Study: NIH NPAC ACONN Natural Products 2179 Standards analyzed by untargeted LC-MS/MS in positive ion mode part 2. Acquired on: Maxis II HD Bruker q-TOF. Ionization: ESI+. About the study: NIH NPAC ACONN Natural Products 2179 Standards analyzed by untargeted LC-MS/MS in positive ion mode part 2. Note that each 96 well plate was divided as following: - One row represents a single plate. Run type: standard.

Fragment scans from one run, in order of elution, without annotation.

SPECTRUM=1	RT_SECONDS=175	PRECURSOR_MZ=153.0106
m/e | Height
--- | ---
74.9318 | 190
78.9914 | 240
79.0176 | 218
88.9642 | 161
90.9479 | 182
95.0237 | 175
97.0074 | 1000
99.0119 | 114
104.9957 | 339
108.9584 | 239
110.0237 | 168
116.9885 | 105
118.9845 | 91
125.0049 | 109
127.0005 | 202
141.0183 | 813
141.1751 | 184
147.9211 | 82
END

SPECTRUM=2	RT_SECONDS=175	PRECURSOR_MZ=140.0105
m/e | Height
--- | ---
78.9554 | 143
78.9967 | 456
80.9926 | 108
88.9927 | 382
96.9698 | 90
97.0095 | 1000
99.0011 | 228
104.0115 | 122
105.9674 | 167
107.9614 | 111
110.0117 | 130
121.8715 | 120
124.9639 | 241
124.9995 | 288
131.9941 | 97
END

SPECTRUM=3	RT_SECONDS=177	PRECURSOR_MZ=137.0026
m/e | Height
--- | ---
77.9603 | 34
77.9875 | 294
81.9195 | 39
86.0031 | 323
86.9917 | 528
95.0084 | 1000
95.9992 | 920
96.0460 | 31
99.0045 | 48
104.0147 | 373
105.0145 | 42
107.9910 | 72
108.0076 | 81
116.0067 | 159
125.0119 | 98
END

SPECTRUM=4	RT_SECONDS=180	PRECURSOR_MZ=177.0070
m/e | Height
--- | ---
76.9982 | 54
77.9928 | 46
86.0014 | 248
86.9983 | 62
87.9928 | 42
91.0536 | 38
95.0088 | 1000
96.0064 | 320
97.0051 | 89
104.0141 | 345
105.0119 | 63
108.9951 | 64
116.0061 | 176
117.0045 | 109
118.0003 | 134
125.0124 | 118
146.0073 | 73
147.0071 | 35
END

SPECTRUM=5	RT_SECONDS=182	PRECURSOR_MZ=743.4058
m/e | Height
--- | ---
79.0193 | 156
109.1013 | 214
111.0796 | 89
147.1179 | 123
187.1489 | 165
225.1657 | 114
375.3018 | 91
381.2807 | 162
385.2366 | 90
393.3125 | 171
421.3092 | 333
422.3090 | 105
439.3214 | 1000
440.3233 | 251
457.3406 | 96
467.3152 | 257
468.3282 | 104
485.3280 | 113
END

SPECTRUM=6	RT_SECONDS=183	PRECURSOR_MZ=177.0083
m/e | Height
--- | ---
86.0022 | 205
86.9948 | 133
87.9937 | 73
91.0539 | 59
95.0091 | 1000
96.0063 | 290
97.0033 | 53
104.0143 | 369
105.0144 | 132
107.0009 | 44
108.9941 | 135
116.0060 | 225
117.0038 | 180
118.0017 | 98
125.0114 | 107
126.0071 | 67
146.0056 | 45
147.0057 | 79
END

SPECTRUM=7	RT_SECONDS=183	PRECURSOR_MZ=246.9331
m/e | Height
--- | ---
90.9022 | 183
108.9148 | 112
109.9781 | 59
125.0017 | 112
140.9943 | 111
143.0121 | 492
143.9826 | 332
153.8935 | 571
159.0069 | 1000
168.9188 | 350
168.9911 | 338
171.9056 | 701
173.9017 | 66
186.9290 | 666
187.0020 | 891
189.0181 | 116
189.9149 | 167
217.0129 | 333
END

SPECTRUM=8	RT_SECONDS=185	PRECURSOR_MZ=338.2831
m/e | Height
--- | ---
97.0775 | 46
98.0963 | 31
101.9509 | 146
116.0706 | 120
119.9607 | 62
130.0644 | 34
137.9710 | 48
142.0886 | 118
153.1304 | 31
166.1339 | 112
192.1418 | 31
197.9737 | 49
217.9843 | 96
226.1551 | 508
228.1977 | 35
275.9887 | 31
321.0846 | 36
338.2799 | 1000
END

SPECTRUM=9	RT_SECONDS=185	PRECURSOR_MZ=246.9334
m/e | Height
--- | ---
90.9030 | 244
92.8973 | 53
109.9756 | 74
125.0009 | 122
125.9711 | 76
126.9228 | 79
140.9969 | 204
143.0119 | 490
143.9832 | 396
153.8943 | 360
159.0069 | 1000
168.9185 | 542
168.9913 | 340
171.9056 | 490
186.9290 | 850
187.0021 | 453
204.9422 | 138
217.0130 | 63
END

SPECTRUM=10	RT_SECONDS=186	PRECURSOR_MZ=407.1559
m/e | Height
--- | ---
79.0191 | 144
97.0294 | 49
115.0542 | 51
117.0712 | 74
128.0629 | 56
143.0858 | 46
145.1019 | 359
157.1032 | 99
166.0823 | 57
171.0840 | 35
173.0917 | 41
207.0835 | 53
233.0609 | 37
311.1267 | 1000
312.1294 | 130
329.1325 | 64
345.9640 | 38
376.0060 | 35
END

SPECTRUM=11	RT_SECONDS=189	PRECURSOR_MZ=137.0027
m/e | Height
--- | ---
76.9952 | 44
77.9865 | 254
86.0019 | 374
86.9925 | 764
87.9268 | 42
87.9975 | 61
95.0091 | 1000
95.9982 | 657
97.0018 | 62
99.0059 | 67
102.9556 | 46
104.0146 | 276
105.0016 | 68
108.0080 | 39
116.0054 | 130
125.0124 | 44
END

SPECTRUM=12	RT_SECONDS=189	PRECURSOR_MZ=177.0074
m/e | Height
--- | ---
76.9960 | 87
86.0033 | 243
86.9973 | 148
87.9981 | 47
95.0094 | 1000
96.0061 | 277
97.0025 | 78
104.0143 | 531
105.0138 | 128
107.0010 | 94
108.9926 | 44
116.0069 | 253
117.0023 | 141
118.0014 | 110
125.0112 | 120
126.0085 | 90
146.0087 | 80
147.0065 | 85
END

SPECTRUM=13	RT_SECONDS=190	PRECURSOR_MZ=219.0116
m/e | Height
--- | ---
80.9940 | 60
116.9869 | 45
117.0173 | 71
133.9903 | 35
140.9958 | 136
143.9837 | 403
145.9595 | 41
152.9673 | 34
158.9526 | 100
159.0073 | 1000
160.0119 | 42
168.9543 | 38
171.0076 | 48
176.9778 | 56
202.9832 | 48
219.0099 | 144
END

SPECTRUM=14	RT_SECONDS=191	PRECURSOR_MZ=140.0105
m/e | Height
--- | ---
90.9753 | 216
97.0076 | 1000
98.9990 | 254
105.9636 | 149
108.9997 | 408
110.9834 | 146
117.0077 | 388
118.9927 | 163
122.9583 | 200
122.9828 | 275
124.9662 | 407
125.0042 | 146
125.9718 | 176
END

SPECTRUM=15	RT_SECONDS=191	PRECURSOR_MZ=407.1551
m/e | Height
--- | ---
79.0200 | 158
117.0719 | 34
130.0769 | 44
143.0865 | 70
145.1017 | 321
157.1036 | 47
173.0958 | 32
311.1279 | 1000
312.1324 | 122
END

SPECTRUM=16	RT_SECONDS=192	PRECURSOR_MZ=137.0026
m/e | Height
--- | ---
76.9986 | 49
77.9858 | 198
86.0011 | 103
86.9920 | 602
87.9943 | 114
94.0345 | 36
94.9888 | 106
95.0090 | 1000
95.9757 | 51
95.9995 | 848
97.9959 | 60
99.0024 | 48
104.0141 | 298
116.0062 | 129
116.9951 | 30
118.9474 | 31
125.0104 | 45
END

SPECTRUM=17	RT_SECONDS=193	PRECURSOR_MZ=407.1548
m/e | Height
--- | ---
79.0185 | 142
95.0487 | 40
105.0697 | 37
130.0781 | 143
143.0843 | 48
145.1021 | 508
146.1033 | 56
154.0733 | 30
159.1199 | 33
172.1198 | 38
195.1123 | 85
204.0943 | 49
237.1283 | 39
311.1271 | 1000
312.1252 | 73
328.2869 | 33
329.1403 | 82
END

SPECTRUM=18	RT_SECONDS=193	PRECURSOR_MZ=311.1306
m/e | Height
--- | ---
74.9287 | 432
76.9269 | 516
79.0216 | 107
91.0567 | 93
115.0533 | 98
128.0637 | 152
141.0800 | 108
145.1018 | 427
154.9449 | 384
165.0706 | 106
172.9522 | 1000
178.0807 | 102
188.9661 | 299
190.9615 | 875
208.9814 | 329
232.9541 | 107
250.9670 | 391
311.1271 | 137
END

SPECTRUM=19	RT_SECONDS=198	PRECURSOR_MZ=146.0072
m/e | Height
--- | ---
71.9295 | 138
72.9368 | 127
76.9828 | 68
77.9886 | 119
85.9799 | 100
85.9999 | 68
86.9925 | 401
90.9478 | 187
91.0585 | 56
95.0103 | 1000
95.9981 | 285
99.0051 | 132
104.0143 | 297
113.0175 | 64
116.9134 | 86
118.9746 | 74
123.9899 | 61
125.9613 | 56
END

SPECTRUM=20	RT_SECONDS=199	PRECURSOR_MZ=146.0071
m/e | Height
--- | ---
70.9597 | 89
72.9380 | 75
85.8735 | 76
86.0020 | 845
86.9936 | 922
87.9274 | 114
88.9641 | 154
90.9472 | 337
95.0089 | 1000
95.9989 | 583
97.0080 | 118
100.9816 | 79
104.0148 | 821
108.9788 | 95
116.0055 | 78
125.9883 | 101
134.9209 | 219
136.9193 | 225
END

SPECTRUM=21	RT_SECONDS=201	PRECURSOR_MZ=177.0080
m/e | Height
--- | ---
76.9966 | 79
86.0028 | 359
86.9980 | 190
87.9982 | 106
91.0550 | 65
95.0095 | 1000
96.0047 | 253
97.0049 | 109
98.0016 | 49
104.0139 | 415
105.0123 | 101
116.0058 | 306
117.0040 | 210
117.9997 | 114
125.0115 | 99
126.0078 | 117
146.0074 | 67
147.0066 | 194
END

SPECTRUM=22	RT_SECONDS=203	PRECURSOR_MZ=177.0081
m/e | Height
--- | ---
76.9981 | 100
77.9868 | 51
86.0023 | 289
86.9970 | 183
87.9951 | 67
91.0547 | 42
95.0089 | 1000
96.0056 | 283
97.0035 | 93
104.0144 | 426
105.0122 | 81
108.9944 | 68
116.0064 | 167
117.0006 | 87
118.0006 | 62
125.0112 | 94
126.0099 | 65
147.0056 | 56
END

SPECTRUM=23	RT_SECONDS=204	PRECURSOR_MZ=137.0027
m/e | Height
--- | ---
77.9860 | 249
86.0005 | 143
86.9922 | 616
87.9979 | 69
90.0014 | 34
95.0081 | 1000
95.9987 | 591
96.9955 | 58
99.0044 | 67
100.0024 | 39
104.0147 | 447
116.0097 | 167
118.9929 | 34
125.0111 | 36
END

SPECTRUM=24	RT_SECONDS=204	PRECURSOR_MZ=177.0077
m/e | Height
--- | ---
77.9869 | 56
86.0026 | 348
86.9942 | 84
91.0525 | 34
95.0087 | 1000
96.0057 | 250
97.0040 | 107
99.0071 | 38
104.0139 | 508
105.0125 | 104
108.9965 | 68
116.0057 | 264
117.0049 | 112
117.9982 | 73
125.0116 | 91
126.0092 | 77
146.0087 | 54
147.0058 | 78
END

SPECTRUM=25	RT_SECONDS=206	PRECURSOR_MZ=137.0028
m/e | Height
--- | ---
76.9960 | 36
77.9869 | 364
80.0109 | 54
86.0023 | 447
86.9556 | 50
86.9917 | 790
87.9283 | 123
92.9947 | 41
95.0082 | 687
95.9980 | 1000
97.0039 | 167
102.9520 | 59
104.0130 | 355
106.9709 | 38
108.0104 | 36
111.0042 | 59
116.0053 | 225
125.0150 | 154
END

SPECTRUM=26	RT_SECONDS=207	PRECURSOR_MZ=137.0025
m/e | Height
--- | ---
76.9982 | 92
77.9862 | 177
78.9809 | 63
79.0190 | 53
85.9254 | 37
86.0038 | 295
86.9922 | 905
87.9939 | 77
95.0087 | 1000
95.9988 | 778
96.0655 | 53
96.9996 | 38
99.0059 | 47
102.9371 | 40
102.9528 | 59
104.0141 | 274
116.0037 | 120
118.9515 | 47
END

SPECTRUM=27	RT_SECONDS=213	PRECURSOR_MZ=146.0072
m/e | Height
--- | ---
72.9337 | 370
86.0018 | 695
86.9922 | 535
87.9296 | 86
88.9139 | 119
90.9478 | 133
95.0101 | 1000
95.9987 | 492
97.0024 | 86
104.0148 | 644
108.9588 | 188
116.9935 | 112
117.9722 | 126
118.9691 | 112
126.0127 | 123
129.0057 | 99
134.9224 | 134
134.9538 | 86
END

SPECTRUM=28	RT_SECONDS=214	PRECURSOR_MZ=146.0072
m/e | Height
--- | ---
77.0224 | 151
77.9872 | 181
86.0003 | 271
86.9922 | 347
90.9472 | 103
93.9561 | 91
94.9769 | 151
95.0088 | 1000
95.9972 | 330
96.9996 | 104
100.9130 | 70
103.9891 | 105
104.0144 | 265
106.9990 | 70
107.9709 | 68
109.9886 | 78
116.9086 | 64
119.9171 | 62
END

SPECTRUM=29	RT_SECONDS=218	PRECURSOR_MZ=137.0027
m/e | Height
--- | ---
73.0747 | 40
77.9871 | 151
78.0134 | 60
80.0126 | 38
83.9334 | 36
85.9746 | 60
86.0024 | 202
86.9924 | 1000
87.9947 | 130
95.0081 | 603
95.9640 | 37
95.9990 | 722
97.0041 | 137
102.9512 | 81
104.0148 | 540
105.0084 | 68
116.0068 | 48
125.0150 | 65
END

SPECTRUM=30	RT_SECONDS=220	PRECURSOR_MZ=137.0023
m/e | Height
--- | ---
70.9799 | 34
71.0069 | 32
76.9960 | 80
77.9861 | 307
78.9874 | 44
81.9936 | 42
86.0038 | 169
86.9924 | 553
87.9308 | 34
87.9974 | 66
95.0093 | 1000
95.9989 | 781
97.0025 | 118
99.9984 | 38
104.0146 | 405
105.0030 | 62
116.0040 | 55
125.0137 | 98
END

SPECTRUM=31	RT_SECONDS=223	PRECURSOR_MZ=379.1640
m/e | Height
--- | ---
86.0043 | 123
95.0078 | 215
104.0117 | 174
106.9962 | 145
107.0857 | 90
116.0060 | 915
125.0113 | 1000
134.9797 | 401
146.0078 | 389
149.0995 | 87
152.9896 | 275
175.1524 | 95
212.9945 | 231
218.1519 | 114
227.1565 | 156
236.1608 | 108
257.1567 | 150
266.1584 | 407
END

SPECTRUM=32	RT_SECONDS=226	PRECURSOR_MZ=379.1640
m/e | Height
--- | ---
76.9968 | 134
86.0018 | 263
106.9995 | 126
116.0057 | 1000
118.0063 | 138
118.9963 | 154
125.0118 | 634
146.0107 | 288
152.9898 | 245
171.0002 | 168
212.9977 | 136
221.1094 | 165
240.1099 | 138
257.1560 | 204
266.1624 | 237
287.1355 | 130
301.1470 | 251
361.1665 | 232
END

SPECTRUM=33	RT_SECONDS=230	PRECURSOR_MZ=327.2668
m/e | Height
--- | ---
91.0560 | 173
104.9941 | 150
105.0694 | 97
110.0588 | 737
128.0693 | 531
145.0983 | 370
152.9556 | 160
160.0754 | 139
172.9130 | 108
183.1757 | 181
191.9131 | 233
200.1993 | 175
226.2163 | 867
240.2028 | 89
240.2330 | 1000
248.8696 | 166
248.9255 | 178
251.0428 | 96
END

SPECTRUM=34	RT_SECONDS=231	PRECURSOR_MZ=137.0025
m/e | Height
--- | ---
71.0857 | 34
76.9967 | 34
77.9868 | 450
86.0034 | 228
86.9926 | 465
95.0093 | 1000
95.9993 | 804
97.0017 | 135
104.0135 | 569
105.0079 | 39
108.0059 | 52
116.0067 | 167
118.9506 | 54
125.0105 | 57
END

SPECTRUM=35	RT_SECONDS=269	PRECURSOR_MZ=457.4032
m/e | Height
--- | ---
71.0856 | 31
110.0623 | 31
128.0710 | 113
145.0978 | 34
183.1738 | 32
226.2167 | 57
240.2337 | 1000
241.2354 | 130
275.2384 | 47
345.2774 | 47
457.3999 | 397
END

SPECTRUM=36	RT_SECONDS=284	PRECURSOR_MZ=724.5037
m/e | Height
--- | ---
72.0888 | 37
96.0871 | 46
157.1026 | 149
169.0830 | 45
215.1840 | 41
261.0246 | 41
280.2897 | 109
282.3173 | 451
283.3220 | 98
298.3146 | 125
299.3173 | 51
516.4307 | 71
544.4230 | 71
545.4409 | 49
562.4502 | 1000
563.4545 | 257
564.4560 | 84
724.5082 | 369
END

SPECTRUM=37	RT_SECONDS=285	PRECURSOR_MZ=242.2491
m/e | Height
--- | ---
84.0813 | 95
85.0979 | 120
102.9480 | 91
121.9700 | 122
135.0798 | 94
163.1495 | 113
170.1906 | 102
242.2481 | 1000
END

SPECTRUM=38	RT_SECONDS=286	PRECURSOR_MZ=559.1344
m/e | Height
--- | ---
85.0513 | 19
133.9761 | 23
153.0961 | 30
227.1239 | 24
228.0404 | 27
232.9519 | 22
252.1288 | 18
292.1242 | 19
301.0760 | 18
302.0470 | 22
353.7906 | 18
358.0752 | 19
373.0368 | 21
410.7803 | 30
500.1338 | 29
514.7505 | 22
554.3798 | 24
559.1358 | 1000
END

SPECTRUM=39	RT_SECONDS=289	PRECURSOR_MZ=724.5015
m/e | Height
--- | ---
85.0262 | 36
117.0709 | 32
157.1032 | 42
282.3159 | 1000
283.3207 | 207
298.3097 | 557
299.3165 | 53
322.3124 | 248
323.3117 | 54
498.4344 | 46
516.4354 | 39
544.4339 | 107
562.4490 | 836
563.4548 | 240
706.4822 | 41
724.5032 | 275
END

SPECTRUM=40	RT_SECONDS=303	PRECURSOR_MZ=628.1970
m/e | Height
--- | ---
73.0444 | 217
91.0570 | 363
167.0569 | 225
223.0651 | 626
225.0437 | 963
226.0451 | 162
281.0515 | 177
283.0293 | 184
285.0102 | 594
286.0112 | 126
299.0620 | 999
300.0611 | 209
355.0714 | 1000
356.0715 | 297
359.0288 | 150
371.1029 | 566
372.1050 | 112
429.0878 | 181
END

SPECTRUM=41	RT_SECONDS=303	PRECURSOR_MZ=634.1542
m/e | Height
--- | ---
73.0402 | 11
93.0552 | 14
144.0806 | 12
200.1404 | 16
225.0457 | 25
228.0395 | 21
266.1392 | 13
268.9881 | 15
288.0044 | 20
296.7896 | 14
358.1065 | 14
419.3022 | 19
423.3078 | 14
460.2676 | 14
462.6552 | 14
569.2078 | 16
573.3970 | 13
634.1551 | 1000
END

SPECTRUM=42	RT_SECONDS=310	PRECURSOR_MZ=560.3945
m/e | Height
--- | ---
107.0494 | 20
107.0887 | 17
108.0506 | 20
162.1319 | 49
181.1234 | 19
190.1228 | 43
209.1069 | 25
231.8599 | 21
236.1276 | 38
263.1920 | 24
318.1358 | 24
389.2495 | 16
393.2554 | 34
448.2639 | 107
475.1224 | 18
500.3686 | 62
501.3741 | 31
560.3929 | 1000
END

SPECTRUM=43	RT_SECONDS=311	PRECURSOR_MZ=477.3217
m/e | Height
--- | ---
97.0638 | 37
109.0997 | 36
137.0119 | 38
148.1231 | 38
154.0599 | 50
170.0562 | 35
223.0862 | 40
225.8791 | 41
251.0241 | 46
255.1056 | 76
279.1463 | 53
295.0907 | 32
305.1720 | 41
316.0690 | 38
329.3311 | 35
365.1912 | 107
367.6801 | 33
477.3153 | 1000
END

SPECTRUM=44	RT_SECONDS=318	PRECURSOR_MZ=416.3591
m/e | Height
--- | ---
72.0814 | 49
79.0202 | 1000
81.0170 | 102
83.0858 | 141
100.0739 | 61
109.1034 | 54
119.0845 | 51
125.0972 | 50
149.1367 | 57
156.1357 | 81
177.1670 | 44
188.8305 | 49
223.2059 | 57
295.2239 | 55
303.3025 | 106
321.3118 | 170
338.3373 | 661
339.3410 | 201
END

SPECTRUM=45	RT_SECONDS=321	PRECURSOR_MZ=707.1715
m/e | Height
--- | ---
151.0455 | 7
163.1524 | 5
183.0190 | 6
184.8879 | 5
225.0404 | 7
225.0632 | 6
299.0611 | 7
300.1421 | 9
324.9787 | 5
356.0652 | 9
357.0660 | 17
358.0528 | 6
371.1735 | 14
374.1042 | 10
375.0925 | 9
432.0800 | 8
553.5217 | 5
707.1724 | 1000
END

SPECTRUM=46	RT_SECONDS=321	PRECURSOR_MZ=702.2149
m/e | Height
--- | ---
73.0456 | 209
91.0573 | 294
149.0461 | 103
167.0558 | 186
223.0650 | 478
225.0437 | 828
281.0514 | 102
285.0116 | 369
286.0111 | 128
297.0809 | 150
299.0627 | 1000
355.0701 | 689
356.0715 | 167
359.0320 | 245
371.1023 | 398
429.0855 | 240
430.0892 | 111
445.1251 | 206
END

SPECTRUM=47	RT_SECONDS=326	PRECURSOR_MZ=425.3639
m/e | Height
--- | ---
111.0874 | 29
116.9743 | 20
119.0870 | 33
165.9408 | 47
175.0086 | 21
189.9943 | 29
201.0198 | 31
204.9154 | 16
232.8483 | 20
235.1595 | 32
239.0353 | 22
245.8308 | 20
273.0543 | 21
280.3010 | 17
287.1305 | 17
331.8776 | 20
380.2137 | 19
425.3620 | 1000
END

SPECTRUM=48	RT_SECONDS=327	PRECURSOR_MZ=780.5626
m/e | Height
--- | ---
95.0155 | 81
97.1080 | 88
107.9671 | 127
117.0675 | 95
132.0938 | 107
157.1004 | 96
160.1252 | 87
219.1783 | 106
239.0017 | 80
338.3765 | 722
339.3786 | 283
354.3755 | 253
572.5076 | 148
601.5007 | 119
618.5092 | 1000
619.5083 | 197
702.4793 | 96
780.5734 | 502
END

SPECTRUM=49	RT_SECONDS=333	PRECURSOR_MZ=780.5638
m/e | Height
--- | ---
143.0862 | 33
175.1122 | 32
338.3803 | 1000
339.3817 | 140
352.3963 | 32
354.3754 | 471
355.3772 | 108
364.4001 | 38
378.3719 | 307
379.3794 | 52
544.5163 | 36
554.5103 | 38
572.5106 | 60
600.5039 | 58
618.5103 | 619
619.5164 | 199
762.5540 | 35
780.5631 | 413
END

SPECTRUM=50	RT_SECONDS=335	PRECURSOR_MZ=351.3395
m/e | Height
--- | ---
91.0489 | 38
99.0545 | 148
136.0133 | 65
136.0432 | 31
242.8386 | 33
243.0662 | 37
244.8485 | 41
296.3272 | 22
331.8224 | 23
334.0182 | 39
340.1701 | 26
351.3369 | 1000
END

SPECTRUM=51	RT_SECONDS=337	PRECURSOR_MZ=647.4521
m/e | Height
--- | ---
107.9649 | 19
122.1111 | 25
137.0404 | 27
197.0348 | 27
228.1825 | 19
352.7959 | 34
398.9837 | 28
405.1943 | 21
423.1957 | 20
446.9597 | 21
480.3983 | 18
517.3128 | 28
529.0414 | 27
535.3222 | 75
536.3110 | 21
587.5266 | 23
588.5504 | 59
647.4520 | 1000
END

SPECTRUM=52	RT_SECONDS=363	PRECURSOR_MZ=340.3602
m/e | Height
--- | ---
70.0652 | 26
111.1208 | 36
165.0575 | 35
193.8796 | 31
213.1424 | 50
238.2502 | 23
257.2695 | 25
322.3502 | 105
340.3589 | 1000
END

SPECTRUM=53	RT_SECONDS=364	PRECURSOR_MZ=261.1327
m/e | Height
--- | ---
74.9355 | 75
90.9790 | 73
135.9891 | 74
136.9726 | 68
145.0632 | 75
152.9864 | 149
161.1002 | 49
170.9964 | 76
190.9889 | 53
194.0082 | 90
204.0990 | 47
212.1075 | 54
220.1388 | 49
220.1747 | 51
228.9010 | 67
233.8916 | 54
246.8620 | 54
261.1312 | 1000
END

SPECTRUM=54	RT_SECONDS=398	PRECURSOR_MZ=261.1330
m/e | Height
--- | ---
91.0535 | 99
92.9314 | 49
92.9500 | 54
105.0327 | 55
119.0524 | 44
121.0401 | 44
152.9814 | 79
156.9641 | 174
178.9902 | 50
189.0075 | 77
189.0911 | 45
191.1091 | 44
193.9869 | 49
194.0113 | 73
228.8941 | 115
238.8757 | 110
246.8988 | 76
261.1301 | 1000
END

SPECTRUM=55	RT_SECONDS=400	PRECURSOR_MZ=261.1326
m/e | Height
--- | ---
73.9305 | 52
116.9687 | 52
121.0544 | 50
133.9663 | 77
144.9796 | 38
146.0701 | 39
147.0821 | 45
152.9824 | 117
156.9655 | 44
161.0966 | 98
163.1023 | 45
170.9959 | 94
172.9588 | 48
173.0601 | 31
185.0397 | 62
189.0011 | 60
245.1651 | 33
261.1306 | 1000
END

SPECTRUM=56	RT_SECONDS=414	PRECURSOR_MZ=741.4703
m/e | Height
--- | ---
251.0534 | 148
311.2932 | 79
327.0726 | 173
383.1426 | 450
384.1471 | 79
437.1913 | 78
439.2038 | 472
440.2076 | 292
495.2674 | 802
496.2811 | 220
551.3345 | 428
552.3376 | 127
607.3940 | 665
608.3937 | 207
663.3098 | 80
663.4601 | 1000
664.4589 | 295
685.4384 | 288
END

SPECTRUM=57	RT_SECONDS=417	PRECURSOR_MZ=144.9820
m/e | Height
--- | ---
79.0430 | 57
80.9392 | 41
98.9484 | 116
121.9663 | 1000
131.9628 | 141
144.9813 | 34
END

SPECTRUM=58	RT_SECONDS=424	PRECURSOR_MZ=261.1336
m/e | Height
--- | ---
74.9320 | 41
95.0480 | 55
103.0588 | 84
105.0684 | 66
116.9717 | 58
124.9670 | 38
128.0640 | 51
140.9499 | 44
145.0643 | 34
149.0636 | 40
159.0776 | 42
170.9993 | 113
182.9253 | 27
189.0048 | 38
210.8845 | 52
228.9093 | 56
234.8726 | 59
261.1304 | 1000
END

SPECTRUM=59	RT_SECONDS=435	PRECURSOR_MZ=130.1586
m/e | Height
--- | ---
130.1579 | 1000
END

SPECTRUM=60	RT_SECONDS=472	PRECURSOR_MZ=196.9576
m/e | Height
--- | ---
71.9493 | 151
72.9364 | 116
79.0179 | 250
87.9427 | 95
90.9476 | 129
103.9547 | 133
104.9555 | 97
119.9638 | 102
126.9638 | 90
129.9352 | 94
134.9580 | 1000
138.9529 | 91
139.9121 | 129
140.9241 | 100
150.9486 | 118
152.9700 | 323
154.9684 | 88
156.9519 | 89
END

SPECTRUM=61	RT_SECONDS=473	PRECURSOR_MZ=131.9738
m/e | Height
--- | ---
72.9383 | 133
74.9211 | 91
90.9021 | 1000
90.9471 | 449
97.0040 | 254
99.0005 | 129
108.9129 | 467
109.0030 | 108
126.9255 | 160
127.9276 | 127
128.9651 | 60
END

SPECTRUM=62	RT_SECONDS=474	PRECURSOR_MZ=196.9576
m/e | Height
--- | ---
69.9403 | 214
71.9550 | 370
79.0194 | 195
97.0095 | 269
101.9237 | 156
118.9462 | 165
121.9504 | 99
134.9207 | 112
134.9562 | 1000
136.9360 | 136
137.9402 | 133
138.9502 | 265
141.9519 | 153
150.9517 | 101
152.9683 | 212
162.9387 | 161
168.9600 | 251
178.9475 | 141
END

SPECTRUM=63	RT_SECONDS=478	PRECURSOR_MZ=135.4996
m/e | Height
--- | ---
72.9341 | 212
76.9985 | 195
77.9889 | 67
78.9933 | 56
86.0007 | 179
86.9928 | 652
87.9977 | 77
90.9471 | 1000
94.8994 | 66
95.0088 | 569
95.9990 | 427
100.9487 | 70
101.0092 | 49
104.0152 | 224
106.9792 | 45
108.9577 | 182
116.0068 | 100
125.9632 | 64
END

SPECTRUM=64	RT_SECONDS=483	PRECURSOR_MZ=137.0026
m/e | Height
--- | ---
75.9978 | 32
76.9953 | 76
77.9872 | 307
78.9917 | 36
86.0029 | 356
86.9918 | 792
87.9968 | 52
95.0086 | 917
95.9988 | 1000
97.0012 | 63
99.0059 | 130
104.0143 | 626
107.0005 | 66
116.0044 | 241
118.9495 | 33
125.0135 | 38
END

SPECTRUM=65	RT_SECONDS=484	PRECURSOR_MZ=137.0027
m/e | Height
--- | ---
77.9865 | 367
86.0030 | 240
86.9921 | 580
87.9276 | 52
95.0091 | 1000
95.9987 | 623
97.0041 | 104
99.0060 | 33
102.9525 | 39
104.0145 | 478
108.0120 | 89
116.0056 | 253
125.0113 | 117
END

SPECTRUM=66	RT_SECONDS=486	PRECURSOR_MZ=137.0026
m/e | Height
--- | ---
74.0113 | 59
77.9869 | 458
78.9919 | 85
86.0028 | 385
86.9927 | 1000
87.9243 | 48
95.0089 | 961
95.9757 | 84
95.9992 | 760
97.0007 | 68
99.0049 | 108
100.9436 | 56
104.0147 | 607
116.0078 | 247
116.9115 | 73
120.9638 | 50
124.9289 | 60
125.0137 | 90
END

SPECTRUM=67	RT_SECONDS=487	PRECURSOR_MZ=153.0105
m/e | Height
--- | ---
72.9366 | 190
78.9956 | 318
79.0207 | 202
87.9054 | 173
90.9474 | 351
97.0077 | 1000
100.9438 | 113
101.0125 | 147
104.9945 | 167
108.9585 | 160
108.9916 | 71
109.0113 | 96
118.0184 | 96
123.0097 | 180
139.0027 | 112
140.9809 | 307
141.0162 | 183
141.9832 | 104
END

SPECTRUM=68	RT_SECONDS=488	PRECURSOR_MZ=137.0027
m/e | Height
--- | ---
76.9985 | 33
77.9873 | 347
86.0031 | 83
86.9921 | 620
87.9992 | 79
95.0086 | 1000
95.1223 | 38
95.9985 | 602
96.9979 | 78
97.9943 | 39
99.0045 | 104
104.0143 | 379
107.9907 | 45
108.0081 | 61
109.9870 | 39
116.0056 | 233
125.0125 | 106
END

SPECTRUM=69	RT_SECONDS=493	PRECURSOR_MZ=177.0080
m/e | Height
--- | ---
86.0013 | 212
86.9917 | 120
87.9969 | 49
95.0090 | 1000
96.0065 | 194
97.0013 | 193
104.0135 | 508
105.0129 | 42
107.0078 | 44
107.9976 | 37
108.9956 | 89
110.9859 | 34
116.0060 | 190
117.0031 | 208
117.9979 | 72
125.0114 | 94
146.0063 | 44
147.0065 | 58
END

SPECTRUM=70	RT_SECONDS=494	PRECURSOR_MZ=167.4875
m/e | Height
--- | ---
72.9350 | 178
90.9481 | 236
91.9867 | 145
100.0007 | 629
101.9987 | 567
108.0165 | 472
108.9594 | 114
109.0069 | 176
110.0106 | 135
111.0034 | 218
116.9098 | 144
120.9400 | 131
123.9924 | 158
134.9191 | 261
134.9567 | 1000
138.9916 | 124
150.9509 | 431
152.9659 | 392
END

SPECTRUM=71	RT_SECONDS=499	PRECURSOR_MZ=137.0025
m/e | Height
--- | ---
76.9896 | 88
77.9769 | 129
77.9855 | 127
78.9916 | 81
85.9729 | 101
86.9924 | 380
87.9933 | 189
94.0196 | 64
95.0080 | 1000
95.9983 | 870
96.9993 | 126
99.0084 | 90
104.0143 | 285
106.9906 | 83
116.0071 | 80
116.9938 | 149
125.0112 | 242
134.9483 | 104
END

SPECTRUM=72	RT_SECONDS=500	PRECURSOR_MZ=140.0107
m/e | Height
--- | ---
77.9884 | 121
78.9962 | 1000
80.9922 | 331
93.9774 | 124
97.0095 | 825
99.0047 | 878
109.0087 | 199
110.0102 | 164
110.9880 | 120
113.8589 | 161
118.9931 | 112
119.0194 | 107
122.9675 | 157
123.9792 | 96
124.9667 | 272
125.0005 | 104
126.0095 | 122
134.9611 | 216
END

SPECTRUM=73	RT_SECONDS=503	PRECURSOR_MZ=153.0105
m/e | Height
--- | ---
72.9361 | 99
78.9955 | 336
87.9022 | 70
90.9467 | 305
97.0080 | 1000
101.0145 | 181
104.9598 | 71
104.9953 | 176
108.9579 | 329
108.9922 | 134
110.0205 | 177
118.0154 | 150
122.9705 | 132
123.0074 | 89
132.0142 | 122
140.9768 | 70
141.0158 | 168
141.9886 | 120
END

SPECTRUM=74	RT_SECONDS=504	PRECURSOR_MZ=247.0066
m/e | Height
--- | ---
90.9042 | 52
123.0076 | 43
125.0032 | 274
125.9737 | 44
126.9242 | 69
140.9957 | 219
143.0127 | 520
143.9846 | 361
153.8955 | 275
159.0089 | 1000
168.9187 | 242
168.9913 | 385
171.9044 | 118
177.0160 | 41
186.9290 | 425
187.0024 | 537
187.0371 | 45
189.9158 | 76
END
